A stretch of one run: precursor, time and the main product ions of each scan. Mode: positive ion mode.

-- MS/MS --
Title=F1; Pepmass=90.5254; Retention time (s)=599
  {79.0166, 379}
  {87.0009, 89}
  {88.0235, 1000}

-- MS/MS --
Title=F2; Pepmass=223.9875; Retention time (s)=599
  {96.9374, 135}
  {97.9688, 179}
  {101.0612, 161}
  {102.9606, 170}
  {113.9608, 158}
  {114.9547, 199}
  {115.9634, 141}
  {125.9650, 188}
  {129.9564, 194}
  {130.9373, 226}
  {132.9650, 170}
  {141.9344, 361}
  {143.9577, 167}
  {144.9222, 152}
  {153.9579, 161}
  {155.1180, 152}
  {155.9764, 232}
  {159.9668, 522}
  {160.9455, 135}
  {161.9677, 132}
  {177.9757, 150}
  {182.9602, 308}
  {182.9884, 352}
  {184.9827, 314}
  {195.0702, 243}
  {200.9718, 1000}
  {206.9257, 135}
  {211.9747, 179}

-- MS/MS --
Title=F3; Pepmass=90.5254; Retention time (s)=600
  {79.0169, 592}
  {84.8870, 34}
  {87.0027, 60}
  {87.9155, 53}
  {88.0235, 1000}
  {89.0243, 62}

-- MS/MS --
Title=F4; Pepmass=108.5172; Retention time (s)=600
  {77.0020, 218}
  {86.0079, 198}
  {87.0032, 589}
  {88.0013, 138}
  {90.9461, 124}
  {95.0083, 190}
  {96.0100, 174}
  {97.0098, 212}
  {97.9263, 94}
  {98.0126, 1000}
  {100.0147, 116}
  {101.9344, 141}
  {102.9424, 182}

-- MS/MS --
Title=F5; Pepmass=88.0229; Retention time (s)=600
  {76.9339, 753}
  {77.0020, 805}
  {77.9995, 688}
  {86.0061, 169}
  {88.0218, 1000}

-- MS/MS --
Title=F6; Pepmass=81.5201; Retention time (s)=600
  {74.9745, 403}
  {78.9822, 326}
  {79.0165, 1000}

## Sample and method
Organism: Homo sapiens
Instrument: maXis
Study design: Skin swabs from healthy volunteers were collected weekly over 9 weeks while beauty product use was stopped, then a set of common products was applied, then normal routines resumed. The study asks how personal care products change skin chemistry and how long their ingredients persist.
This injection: time: week 0; material: skin swab, Face; method: C18 positive ESI, maXis Q-TOF; treatment: personal products before study; clinical group: healthy
Project: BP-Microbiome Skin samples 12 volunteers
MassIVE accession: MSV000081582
